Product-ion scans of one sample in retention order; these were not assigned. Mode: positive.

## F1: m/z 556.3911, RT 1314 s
{"peaks": [[539.422,1.00],[415.313,0.49],[538.351,0.47],[283.299,0.43],[371.267,0.37],[229.181,0.32],[469.332,0.27],[497.334,0.26],[498.389,0.18],[513.407,0.16],[496.355,0.15],[520.422,0.12],[547.690,0.12],[493.253,0.12]]}

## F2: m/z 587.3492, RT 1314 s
{"peaks": [[261.034,1.00],[98.983,0.69],[109.027,0.43],[283.259,0.35],[229.140,0.29],[163.058,0.26],[443.248,0.20],[127.037,0.16],[155.009,0.12],[173.018,0.10],[502.320,0.08],[145.048,0.08],[284.263,0.07],[215.125,0.06]]}

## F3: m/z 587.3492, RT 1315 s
{"peaks": [[261.003,1.00],[425.314,0.33],[569.321,0.28],[327.380,0.27],[502.318,0.24],[283.322,0.13],[229.098,0.13],[570.343,0.13],[529.486,0.12],[527.431,0.11],[242.974,0.06],[505.409,0.06],[503.201,0.06],[407.310,0.06]]}

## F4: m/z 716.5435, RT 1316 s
{"peaks": [[133.084,1.00],[177.110,0.25],[184.071,0.17],[117.090,0.12],[97.100,0.06],[131.069,0.05],[191.141,0.04],[111.116,0.03],[175.094,0.02],[221.136,0.02],[192.143,0.02],[125.131,0.02],[285.275,0.01],[197.223,0.01]]}

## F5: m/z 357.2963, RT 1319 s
{"peaks": [[296.291,1.00],[115.038,0.17],[316.854,0.13],[287.003,0.06],[267.964,0.05],[326.850,0.04],[91.053,0.02],[227.922,0.02],[285.003,0.01],[265.937,0.01],[286.006,0.01],[339.236,0.01]]}

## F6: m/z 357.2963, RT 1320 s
{"peaks": [[296.251,1.00],[245.168,0.83],[339.271,0.29],[114.987,0.25],[340.279,0.10],[133.044,0.09],[113.113,0.06],[227.258,0.05],[321.270,0.04],[299.168,0.04],[179.981,0.03],[231.103,0.03],[348.971,0.03],[301.178,0.03]]}

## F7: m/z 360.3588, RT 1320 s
{"peaks": [[360.359,1.00],[119.084,0.52],[240.266,0.17],[136.111,0.08],[91.053,0.03],[268.297,0.03],[242.281,0.02],[320.850,0.01]]}

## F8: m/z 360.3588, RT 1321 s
{"peaks": [[240.224,1.00],[119.019,0.49],[342.268,0.13],[268.232,0.10],[136.025,0.10],[343.175,0.04],[91.045,0.03],[302.160,0.01],[318.264,0.01],[304.913,0.01],[303.371,0.01]]}

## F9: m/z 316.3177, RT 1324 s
{"peaks": [[299.181,1.00],[298.363,0.97],[106.101,0.68],[118.104,0.37],[270.210,0.35],[239.282,0.24],[280.272,0.22],[196.138,0.19],[257.125,0.18],[231.152,0.15],[281.206,0.15],[275.197,0.14],[210.128,0.13],[286.141,0.11]]}

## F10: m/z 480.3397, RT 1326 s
{"peaks": [[240.025,1.00],[462.405,0.90],[104.064,0.74],[180.971,0.61],[339.353,0.49],[461.767,0.23],[184.092,0.19],[421.332,0.14],[273.050,0.12],[463.248,0.10],[125.065,0.09],[287.291,0.07],[420.279,0.06],[444.343,0.06]]}

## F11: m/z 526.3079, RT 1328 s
{"peaks": [[106.049,1.00],[341.301,0.90],[184.071,0.60],[104.106,0.54],[133.084,0.35],[185.075,0.24],[423.219,0.20],[155.008,0.16],[186.075,0.12],[327.198,0.07],[177.110,0.07],[354.297,0.06],[463.122,0.05],[355.921,0.05]]}

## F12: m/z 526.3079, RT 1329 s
{"peaks": [[508.339,1.00],[341.283,0.18],[509.424,0.17],[421.347,0.07],[327.202,0.07],[423.234,0.04],[517.983,0.04],[184.062,0.02],[507.334,0.01],[481.223,0.01],[467.378,0.01]]}

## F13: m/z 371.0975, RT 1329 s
{"peaks": [[195.034,1.00],[285.006,0.43],[116.967,0.28],[355.066,0.18],[266.996,0.09],[268.946,0.07],[310.993,0.05],[281.047,0.03],[329.003,0.03],[299.059,0.03],[159.013,0.03],[118.982,0.03],[192.895,0.03],[149.043,0.02]]}

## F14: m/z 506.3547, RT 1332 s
{"peaks": [[506.354,1.00],[104.106,0.31],[240.097,0.12],[184.071,0.11],[181.024,0.08],[124.999,0.03],[365.301,0.02],[447.269,0.01],[95.085,0.01]]}

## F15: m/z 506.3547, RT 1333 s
{"peaks": [[365.295,1.00],[240.021,0.48],[488.352,0.33],[180.935,0.21],[489.380,0.12],[104.112,0.12],[184.021,0.11],[447.307,0.10],[124.953,0.06],[446.359,0.05],[490.201,0.02],[476.343,0.02],[471.364,0.02],[421.230,0.02]]}

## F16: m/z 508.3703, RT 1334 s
{"peaks": [[367.301,1.00],[104.066,0.64],[421.306,0.56],[490.360,0.30],[491.395,0.14],[450.296,0.09],[449.178,0.08],[184.068,0.07],[431.445,0.07],[448.266,0.04],[365.317,0.04],[105.008,0.03],[340.978,0.02],[240.083,0.02]]}

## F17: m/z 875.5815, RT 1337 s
{"peaks": [[690.771,1.00],[857.607,0.52],[790.954,0.35],[438.385,0.34],[788.625,0.20],[814.477,0.19],[858.496,0.15],[845.273,0.15],[829.233,0.14],[789.460,0.14],[815.771,0.13],[593.334,0.12],[689.803,0.12],[243.174,0.12]]}

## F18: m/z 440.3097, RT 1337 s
{"peaks": [[268.288,1.00],[266.281,0.67],[267.284,0.37],[286.298,0.28],[284.291,0.15],[285.295,0.10],[366.263,0.09],[422.288,0.03],[365.260,0.02],[440.304,0.02],[128.069,0.01],[364.257,0.01]]}

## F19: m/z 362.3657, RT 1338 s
{"peaks": [[362.365,1.00],[120.088,0.22],[119.084,0.21],[241.269,0.07],[121.091,0.05],[242.272,0.04],[240.265,0.02],[243.284,0.01],[244.288,0.01]]}

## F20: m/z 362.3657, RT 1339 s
{"peaks": [[242.216,1.00],[241.251,0.96],[120.074,0.58],[119.072,0.45],[240.258,0.27],[243.291,0.26],[244.251,0.23],[344.270,0.11],[345.257,0.06],[302.203,0.04],[91.125,0.04],[330.345,0.03],[326.287,0.03],[307.197,0.03]]}

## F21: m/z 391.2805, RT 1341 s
{"peaks": [[279.056,1.00],[148.924,0.70],[113.027,0.21],[261.086,0.18],[166.910,0.16],[373.258,0.13],[374.275,0.02],[279.717,0.02],[333.179,0.02],[251.299,0.02],[293.336,0.02],[331.230,0.01],[193.063,0.01],[259.959,0.01]]}

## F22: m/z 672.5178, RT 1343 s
{"peaks": [[133.084,1.00],[177.110,0.29],[489.349,0.19],[117.090,0.11],[97.100,0.06],[613.340,0.04],[131.069,0.04],[111.116,0.03],[184.071,0.03],[221.135,0.03],[135.100,0.02],[146.980,0.02],[175.095,0.02],[285.276,0.02]]}

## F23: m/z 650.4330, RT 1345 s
{"peaks": [[183.998,1.00],[633.497,0.19],[307.202,0.11],[530.423,0.09],[650.426,0.09],[632.382,0.05],[565.210,0.02],[394.336,0.02],[505.541,0.02],[508.469,0.01],[592.308,0.01],[412.172,0.01],[591.470,0.01]]}

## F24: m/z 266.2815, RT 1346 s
{"peaks": [[266.281,1.00],[224.976,0.39],[223.975,0.16]]}

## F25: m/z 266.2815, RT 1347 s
{"peaks": [[248.267,1.00],[249.163,0.32],[208.226,0.27],[206.196,0.16],[220.264,0.15],[238.200,0.15],[162.113,0.09],[230.195,0.09],[224.200,0.08],[213.179,0.08],[150.057,0.07],[250.300,0.07],[224.999,0.07],[178.208,0.07]]}

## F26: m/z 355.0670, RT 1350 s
{"peaks": [[266.982,1.00],[337.321,0.32],[263.229,0.28],[103.109,0.17],[285.094,0.11],[175.059,0.11],[245.157,0.10],[339.097,0.10],[281.275,0.09],[336.377,0.07],[268.071,0.07],[338.046,0.07],[255.130,0.06],[299.133,0.06]]}

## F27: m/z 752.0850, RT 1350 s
{"peaks": [[143.068,1.00],[115.074,0.51],[171.063,0.21],[184.071,0.19],[663.384,0.12],[647.041,0.08],[133.084,0.05],[125.059,0.04],[104.107,0.04],[501.331,0.04],[653.484,0.04],[471.265,0.04],[704.939,0.03],[331.989,0.03]]}

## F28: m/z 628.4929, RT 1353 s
{"peaks": [[133.084,1.00],[177.110,0.18],[117.090,0.10],[97.100,0.07],[131.069,0.05],[111.116,0.03],[525.216,0.03],[445.325,0.02],[114.090,0.02],[452.976,0.01],[128.954,0.01],[164.918,0.01],[595.657,0.01],[510.378,0.01]]}

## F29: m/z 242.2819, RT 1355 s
{"peaks": [[200.152,1.00],[224.223,0.80],[225.231,0.53],[201.253,0.14],[206.150,0.10],[180.121,0.07],[142.027,0.06],[181.044,0.06],[164.104,0.06],[136.174,0.06],[177.184,0.05],[196.111,0.05],[140.011,0.04],[88.026,0.03]]}

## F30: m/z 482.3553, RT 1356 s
{"peaks": [[104.106,1.00],[482.354,0.41],[184.071,0.18],[124.999,0.03],[421.205,0.03],[167.978,0.02]]}

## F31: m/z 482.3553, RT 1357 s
{"peaks": [[104.068,1.00],[421.222,0.41],[465.413,0.23],[464.467,0.10],[439.335,0.06],[473.848,0.04],[167.957,0.04],[423.337,0.03],[283.283,0.03],[422.262,0.03],[184.055,0.03],[405.459,0.03],[463.528,0.03],[240.051,0.02]]}

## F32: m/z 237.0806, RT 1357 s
{"peaks": [[195.034,1.00],[116.967,0.80],[134.977,0.11],[237.081,0.07],[152.987,0.02]]}

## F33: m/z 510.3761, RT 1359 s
{"peaks": [[104.106,1.00],[510.377,0.92],[105.109,0.33],[184.071,0.25],[338.301,0.10],[185.075,0.04],[106.110,0.04],[124.998,0.03],[186.075,0.02],[292.295,0.01]]}

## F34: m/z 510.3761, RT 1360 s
{"peaks": [[338.258,1.00],[492.322,0.99],[493.335,0.55],[184.017,0.25],[356.420,0.15],[455.219,0.14],[449.251,0.13],[323.280,0.12],[105.049,0.12],[504.390,0.11],[450.189,0.10],[369.155,0.08],[451.523,0.08],[502.197,0.08]]}

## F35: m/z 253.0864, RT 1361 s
{"peaks": [[108.925,1.00],[116.967,0.72],[168.982,0.58],[229.920,0.37],[95.084,0.28],[195.033,0.28],[109.100,0.27],[132.961,0.23],[150.954,0.15],[123.115,0.14],[239.916,0.14],[97.100,0.13],[235.178,0.09],[151.110,0.08]]}

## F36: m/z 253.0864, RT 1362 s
{"peaks": [[235.139,1.00],[195.001,0.84],[211.006,0.72],[193.043,0.50],[59.058,0.18],[217.203,0.16],[197.119,0.09],[169.037,0.09],[177.086,0.08],[165.134,0.07],[139.186,0.07],[207.121,0.07],[236.149,0.06],[125.052,0.06]]}

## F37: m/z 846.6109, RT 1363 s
{"peaks": [[661.652,1.00],[828.513,0.22],[829.491,0.15],[283.292,0.10],[787.590,0.09],[786.391,0.09],[726.188,0.06],[759.571,0.06],[562.285,0.06],[688.338,0.05],[824.568,0.05],[662.391,0.05],[564.225,0.05],[785.366,0.04]]}

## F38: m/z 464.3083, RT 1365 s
{"peaks": [[293.300,1.00],[311.310,0.48],[447.301,0.21],[292.296,0.20],[391.276,0.14],[310.307,0.09],[390.271,0.02],[259.008,0.01],[109.100,0.01],[213.050,0.01],[155.009,0.01]]}

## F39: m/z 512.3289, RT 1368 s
{"peaks": [[494.285,1.00],[407.304,0.35],[495.345,0.22],[425.352,0.13],[327.222,0.08],[477.337,0.06],[453.724,0.04],[451.486,0.04],[106.086,0.03],[454.480,0.03],[456.034,0.03],[455.261,0.03],[452.178,0.03],[427.293,0.02]]}

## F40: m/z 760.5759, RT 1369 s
{"peaks": [[184.087,1.00],[743.567,0.44],[505.163,0.14],[742.409,0.13],[575.518,0.12],[606.650,0.11],[281.055,0.10],[547.478,0.08],[443.340,0.06],[504.185,0.06],[725.538,0.06],[329.242,0.05],[675.572,0.05],[543.399,0.05]]}

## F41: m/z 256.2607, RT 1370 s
{"peaks": [[238.241,1.00],[239.186,0.51],[228.081,0.16],[220.192,0.13],[247.195,0.08],[196.111,0.08],[141.086,0.08],[214.071,0.08],[172.168,0.06],[195.108,0.06],[200.240,0.06],[130.119,0.05],[142.163,0.05],[171.050,0.05]]}

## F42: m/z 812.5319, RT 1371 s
{"peaks": [[725.443,1.00],[605.578,0.82],[207.873,0.69],[714.574,0.44],[627.590,0.36],[794.545,0.13],[795.650,0.08],[454.282,0.07],[753.446,0.05],[727.617,0.05],[752.425,0.04],[184.052,0.04],[552.361,0.04],[672.603,0.03]]}

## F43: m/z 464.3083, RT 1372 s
{"peaks": [[292.296,1.00],[310.307,0.50],[464.307,0.25],[446.298,0.24],[390.273,0.14],[155.009,0.04],[142.025,0.02],[95.084,0.01],[173.018,0.01],[109.100,0.01],[98.983,0.01],[198.050,0.01]]}

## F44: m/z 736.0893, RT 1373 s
{"peaks": [[184.071,1.00],[673.056,0.94],[127.074,0.93],[109.064,0.34],[99.043,0.19],[155.068,0.19],[185.075,0.15],[617.029,0.14],[99.080,0.11],[173.078,0.06],[135.079,0.03],[506.769,0.02],[344.906,0.02],[626.393,0.02]]}

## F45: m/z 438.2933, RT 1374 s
{"peaks": [[266.281,1.00],[284.292,0.42],[420.283,0.19],[438.293,0.19],[364.257,0.12],[155.009,0.03]]}

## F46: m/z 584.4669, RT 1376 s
{"peaks": [[133.084,1.00],[219.171,0.60],[220.175,0.42],[177.110,0.28],[117.090,0.08],[97.100,0.05],[371.223,0.05],[285.275,0.04],[111.116,0.04],[221.136,0.04],[131.069,0.03],[327.197,0.02],[104.106,0.02],[163.110,0.02]]}

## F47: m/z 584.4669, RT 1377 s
{"peaks": [[567.458,1.00],[219.103,0.16],[220.125,0.12],[371.236,0.06],[566.775,0.04],[443.360,0.02],[285.288,0.02],[329.302,0.01],[568.563,0.01],[479.356,0.01],[523.450,0.01]]}

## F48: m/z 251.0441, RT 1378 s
{"peaks": [[233.127,1.00],[175.053,0.25],[123.082,0.15],[191.131,0.14],[234.090,0.10],[169.103,0.08],[117.133,0.08],[135.106,0.08],[163.039,0.07],[215.222,0.07],[193.126,0.07],[223.092,0.06],[232.289,0.06],[205.104,0.04]]}

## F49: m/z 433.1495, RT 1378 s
{"peaks": [[98.983,1.00],[433.149,0.97],[210.948,0.33],[208.951,0.24],[244.995,0.10],[377.088,0.09],[320.916,0.05],[322.913,0.05],[321.025,0.05],[147.115,0.04],[212.945,0.04],[279.111,0.02],[223.049,0.02],[215.141,0.01]]}

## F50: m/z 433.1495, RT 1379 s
{"peaks": [[320.901,1.00],[322.893,0.76],[377.047,0.27],[318.873,0.13],[335.193,0.13],[415.356,0.08],[210.966,0.07],[209.044,0.07],[279.125,0.07],[416.306,0.05],[223.194,0.04],[321.927,0.03],[377.667,0.02],[99.007,0.02]]}

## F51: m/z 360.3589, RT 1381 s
{"peaks": [[360.359,1.00],[119.084,0.80],[240.266,0.23],[242.281,0.03],[91.053,0.01],[136.111,0.01]]}

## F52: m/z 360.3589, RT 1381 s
{"peaks": [[240.215,1.00],[119.075,0.64],[242.260,0.24],[240.850,0.07],[342.288,0.06],[343.232,0.05],[287.148,0.04],[268.301,0.04],[315.341,0.02],[117.093,0.02],[319.099,0.02],[91.082,0.02],[314.336,0.01],[136.118,0.01]]}

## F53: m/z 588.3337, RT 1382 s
{"peaks": [[588.334,1.00],[370.170,0.56],[152.005,0.31],[219.172,0.26],[241.153,0.08],[425.320,0.01],[185.079,0.01]]}

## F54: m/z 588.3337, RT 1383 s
{"peaks": [[370.130,1.00],[371.166,0.13],[241.080,0.07],[151.917,0.07],[425.301,0.07],[570.400,0.06],[553.396,0.04],[571.389,0.04],[219.137,0.03],[530.371,0.02],[569.376,0.02],[441.427,0.02],[315.151,0.02],[528.177,0.01]]}

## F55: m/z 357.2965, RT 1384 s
{"peaks": [[296.291,1.00],[115.038,0.90],[316.854,0.68],[227.922,0.30],[287.003,0.22],[326.848,0.19],[267.964,0.17],[276.813,0.09],[105.032,0.08],[282.277,0.08],[237.919,0.08],[91.053,0.08],[285.005,0.07],[95.084,0.07]]}

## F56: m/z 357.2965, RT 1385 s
{"peaks": [[245.138,1.00],[339.253,0.59],[114.975,0.41],[296.305,0.36],[227.137,0.17],[133.057,0.14],[297.292,0.13],[340.298,0.09],[325.307,0.08],[321.282,0.07],[159.139,0.07],[217.154,0.06],[283.214,0.05],[269.091,0.05]]}

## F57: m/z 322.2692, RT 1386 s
{"peaks": [[304.263,1.00],[266.140,0.81],[247.270,0.58],[305.102,0.43],[224.104,0.22],[277.181,0.20],[259.213,0.19],[248.286,0.16],[242.096,0.14],[313.695,0.13],[276.092,0.12],[127.009,0.12],[308.138,0.10],[261.996,0.10]]}

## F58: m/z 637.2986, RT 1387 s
{"peaks": [[581.236,1.00],[525.174,0.42],[393.082,0.16],[637.298,0.12],[337.020,0.08],[469.112,0.05],[239.044,0.01],[147.115,0.01],[295.106,0.01]]}

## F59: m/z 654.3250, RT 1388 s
{"peaks": [[637.389,1.00],[598.264,0.25],[636.787,0.13],[594.440,0.04],[593.304,0.03],[595.792,0.03],[596.684,0.03],[556.448,0.02],[478.122,0.02],[477.376,0.02],[398.325,0.02],[601.545,0.02],[638.713,0.02],[275.193,0.02]]}

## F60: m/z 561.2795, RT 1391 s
{"peaks": [[543.385,1.00],[544.391,0.41],[501.228,0.41],[487.228,0.38],[503.339,0.35],[525.409,0.34],[491.302,0.28],[420.439,0.26],[345.388,0.24],[542.424,0.19],[515.465,0.18],[455.368,0.16],[502.352,0.15],[447.294,0.14]]}

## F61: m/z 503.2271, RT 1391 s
{"peaks": [[377.087,1.00],[321.025,0.66],[122.070,0.28],[503.224,0.26],[147.019,0.19],[117.009,0.19],[433.150,0.15],[447.163,0.11],[347.078,0.10],[165.028,0.06],[149.043,0.05],[444.255,0.05],[382.271,0.04],[486.100,0.03]]}

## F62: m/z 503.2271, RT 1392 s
{"peaks": [[433.234,1.00],[447.195,0.53],[377.075,0.53],[361.226,0.31],[457.387,0.23],[442.172,0.19],[281.322,0.15],[190.871,0.13],[459.307,0.12],[303.142,0.12],[349.283,0.10],[415.322,0.07],[391.309,0.07],[227.826,0.06]]}

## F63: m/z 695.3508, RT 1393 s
{"peaks": [[659.600,1.00],[573.045,0.63],[676.506,0.50],[636.306,0.49],[404.051,0.47],[689.120,0.46],[620.727,0.40],[519.463,0.36],[454.476,0.33],[534.427,0.27],[664.305,0.24],[498.255,0.21],[397.131,0.20],[610.645,0.16]]}

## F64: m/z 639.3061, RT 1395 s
{"peaks": [[583.241,1.00],[527.179,0.40],[582.238,0.21],[526.177,0.18],[639.303,0.11],[394.085,0.11],[395.087,0.09],[393.082,0.06],[337.019,0.05],[338.023,0.05],[471.118,0.04],[339.025,0.04],[470.115,0.03],[525.172,0.03]]}

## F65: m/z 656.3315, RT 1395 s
{"peaks": [[639.447,1.00],[638.769,0.51],[637.777,0.18],[544.296,0.14],[651.295,0.11],[381.252,0.10],[611.570,0.09],[641.054,0.07],[614.226,0.07],[316.128,0.06],[272.267,0.04],[171.135,0.04],[506.144,0.04],[599.342,0.03]]}

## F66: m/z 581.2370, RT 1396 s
{"peaks": [[581.237,1.00],[525.175,0.63],[393.083,0.23],[526.178,0.16],[337.021,0.11],[469.114,0.10],[394.087,0.03],[239.045,0.03],[147.116,0.02],[470.116,0.02],[295.107,0.02],[338.024,0.01],[219.172,0.01],[189.162,0.01]]}

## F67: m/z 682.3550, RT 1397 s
{"peaks": [[581.235,1.00],[637.297,0.29],[525.173,0.24],[393.081,0.07],[337.020,0.02],[469.117,0.01]]}

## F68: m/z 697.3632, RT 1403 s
{"peaks": [[581.235,1.00],[525.169,0.37],[637.299,0.22],[393.084,0.09],[582.218,0.06],[659.280,0.05],[526.163,0.04],[337.017,0.03],[524.151,0.03],[511.344,0.03],[435.157,0.03],[417.935,0.03],[414.409,0.02],[412.887,0.02]]}

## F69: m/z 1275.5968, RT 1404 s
{"peaks": [[638.333,1.00],[637.377,0.85],[639.320,0.77],[582.229,0.49],[581.193,0.25],[527.103,0.21],[583.420,0.17],[525.236,0.05],[958.385,0.05],[1113.544,0.04],[470.182,0.04],[526.284,0.03],[1257.822,0.03],[338.137,0.02]]}

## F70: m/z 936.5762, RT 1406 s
{"peaks": [[300.353,1.00],[918.635,0.51],[637.286,0.49],[879.420,0.36],[919.630,0.34],[869.677,0.28],[753.468,0.25],[719.142,0.22],[615.957,0.18],[390.927,0.12],[880.155,0.10],[545.684,0.10],[489.578,0.09]]}

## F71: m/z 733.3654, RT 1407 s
{"peaks": [[677.304,1.00],[184.029,0.83],[715.432,0.72],[533.482,0.37],[716.556,0.31],[150.837,0.22],[673.691,0.19],[346.238,0.18],[316.667,0.17],[559.575,0.16],[543.360,0.15],[639.272,0.13],[290.795,0.13],[412.758,0.13]]}

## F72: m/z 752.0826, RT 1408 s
{"peaks": [[143.069,1.00],[115.074,0.47],[171.063,0.22],[304.260,0.15],[647.043,0.08],[114.090,0.06],[125.059,0.04],[222.182,0.03],[581.223,0.03],[184.071,0.03],[526.158,0.03],[637.263,0.03],[111.043,0.02],[163.146,0.02]]}

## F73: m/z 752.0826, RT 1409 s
{"peaks": [[734.980,1.00],[304.290,0.23],[697.141,0.21],[693.335,0.17],[715.481,0.08],[171.084,0.08],[696.353,0.07],[695.554,0.07],[222.115,0.07],[733.581,0.06],[616.979,0.06],[384.929,0.06],[709.251,0.05],[485.293,0.05]]}

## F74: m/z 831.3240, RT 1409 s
{"peaks": [[184.071,1.00],[525.157,0.17],[185.074,0.14],[607.531,0.06],[157.056,0.06],[168.938,0.06],[249.243,0.05],[695.253,0.05],[574.209,0.05],[137.970,0.05],[291.359,0.05]]}

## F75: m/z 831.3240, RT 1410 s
{"peaks": [[659.627,1.00],[746.455,0.67],[823.038,0.66],[184.181,0.42],[794.746,0.35],[287.175,0.22],[523.609,0.14]]}

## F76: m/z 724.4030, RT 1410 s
{"peaks": [[724.402,1.00],[622.295,0.21],[694.589,0.20],[626.494,0.18],[680.766,0.17],[177.139,0.14],[287.004,0.14],[683.022,0.13],[709.226,0.11],[678.208,0.07],[410.038,0.06],[338.293,0.04],[203.153,0.04]]}

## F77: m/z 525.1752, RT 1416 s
{"peaks": [[525.175,1.00],[469.114,0.67],[239.045,0.24],[470.117,0.15],[337.021,0.11],[413.052,0.09],[141.069,0.04],[227.045,0.04],[393.084,0.04],[283.107,0.03],[295.107,0.03],[240.048,0.03],[159.079,0.02],[184.072,0.02]]}

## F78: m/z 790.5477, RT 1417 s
{"peaks": [[184.071,1.00],[525.160,0.23],[469.102,0.11],[185.074,0.11],[605.550,0.10],[413.036,0.08],[313.832,0.07],[555.747,0.07],[567.355,0.07],[402.948,0.07],[766.912,0.07],[283.216,0.06],[754.655,0.06],[118.930,0.06]]}

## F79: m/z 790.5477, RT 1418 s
{"peaks": [[605.511,1.00],[735.276,0.44],[731.624,0.42],[616.802,0.20],[773.024,0.15],[506.271,0.13],[718.216,0.11],[490.051,0.10],[166.793,0.09]]}

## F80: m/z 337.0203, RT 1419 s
{"peaks": [[337.020,1.00],[163.014,0.29],[151.014,0.21],[175.014,0.20],[227.045,0.18],[141.069,0.13],[159.079,0.09],[98.983,0.06],[181.024,0.05],[187.014,0.05],[169.074,0.04],[239.044,0.04],[254.979,0.03],[129.069,0.03]]}

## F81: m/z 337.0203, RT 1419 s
{"peaks": [[162.997,1.00],[159.074,0.42],[239.053,0.39],[140.986,0.39],[227.069,0.36],[175.030,0.30],[254.995,0.25],[306.967,0.20],[181.033,0.18],[221.096,0.13],[151.079,0.11],[257.081,0.10],[319.078,0.07],[157.083,0.07]]}

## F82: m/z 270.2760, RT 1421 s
{"peaks": [[270.276,1.00],[158.152,0.24],[229.921,0.01]]}

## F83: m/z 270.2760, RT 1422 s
{"peaks": [[158.185,1.00],[215.057,0.04],[211.185,0.04],[253.277,0.04],[230.172,0.04],[252.152,0.03],[157.123,0.03],[126.156,0.02],[159.187,0.02]]}

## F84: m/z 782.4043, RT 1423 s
{"peaks": [[723.513,1.00],[764.530,0.32],[722.251,0.28],[599.591,0.27],[660.308,0.25],[769.026,0.20],[766.957,0.15],[497.423,0.15],[667.630,0.12],[493.258,0.12],[765.676,0.12],[661.335,0.11],[699.331,0.11],[384.209,0.11]]}

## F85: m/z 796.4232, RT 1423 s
{"peaks": [[184.071,1.00],[160.913,0.26],[525.157,0.09],[116.105,0.06],[659.277,0.05],[736.370,0.04],[207.996,0.04],[701.206,0.04],[737.544,0.04],[124.999,0.04],[111.932,0.03],[430.118,0.03],[167.024,0.03],[566.316,0.03]]}

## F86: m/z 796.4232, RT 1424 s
{"peaks": [[659.255,1.00],[737.620,0.91],[470.652,0.91],[660.346,0.81],[699.417,0.68],[589.856,0.56],[784.423,0.56],[661.268,0.39],[698.271,0.35],[762.199,0.34],[404.889,0.31],[650.095,0.21],[546.196,0.18],[572.288,0.17]]}

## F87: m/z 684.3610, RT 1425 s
{"peaks": [[583.241,1.00],[527.179,0.43],[582.238,0.32],[359.024,0.32],[526.176,0.27],[341.014,0.25],[149.043,0.20],[221.081,0.16],[285.006,0.15],[225.040,0.15],[394.085,0.14],[639.303,0.12],[395.086,0.11],[569.394,0.11]]}

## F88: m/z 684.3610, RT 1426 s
{"peaks": [[639.335,1.00],[398.266,0.49],[478.955,0.43],[598.160,0.31],[523.369,0.30],[641.333,0.27],[143.915,0.27],[397.445,0.26],[546.764,0.23],[601.667,0.22],[522.321,0.22],[626.684,0.21],[429.286,0.18],[232.017,0.16]]}

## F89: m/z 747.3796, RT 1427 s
{"peaks": [[183.983,1.00],[662.459,0.11],[547.397,0.09],[729.657,0.07],[661.308,0.04],[603.317,0.04],[482.430,0.04],[703.403,0.04],[685.815,0.03],[605.513,0.03],[719.709,0.02],[613.128,0.02],[728.576,0.02],[645.479,0.02]]}

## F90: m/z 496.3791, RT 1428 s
{"peaks": [[104.106,1.00],[133.084,0.29],[184.071,0.27],[177.110,0.09],[364.016,0.06],[283.172,0.06],[336.020,0.02],[124.998,0.02],[195.121,0.02],[117.089,0.02],[435.217,0.01],[111.116,0.01],[478.324,0.01],[160.059,0.01]]}

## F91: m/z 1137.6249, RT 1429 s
{"peaks": [[1117.918,1.00],[991.665,0.96],[1088.413,0.88],[1114.952,0.83],[1063.573,0.80],[1092.606,0.73],[1094.223,0.59],[608.452,0.55],[625.341,0.55],[855.085,0.52],[1107.524,0.49],[880.554,0.45],[406.215,0.45],[1119.924,0.42]]}

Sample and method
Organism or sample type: Homo sapiens
Mass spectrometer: LTQ Orbitrap Velos
This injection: time: 36 h; material: cultured lung cells, lipid extract; method: lipidomics LC-MS/MS, positive mode, C18 column, LTQ Orbitrap Velos; strain: Calu-3; treatment: pandemic H1N1 influenza virus (Cal04); extract: MPLEx chloroform/methanol, organic phase (lipids)
Dataset: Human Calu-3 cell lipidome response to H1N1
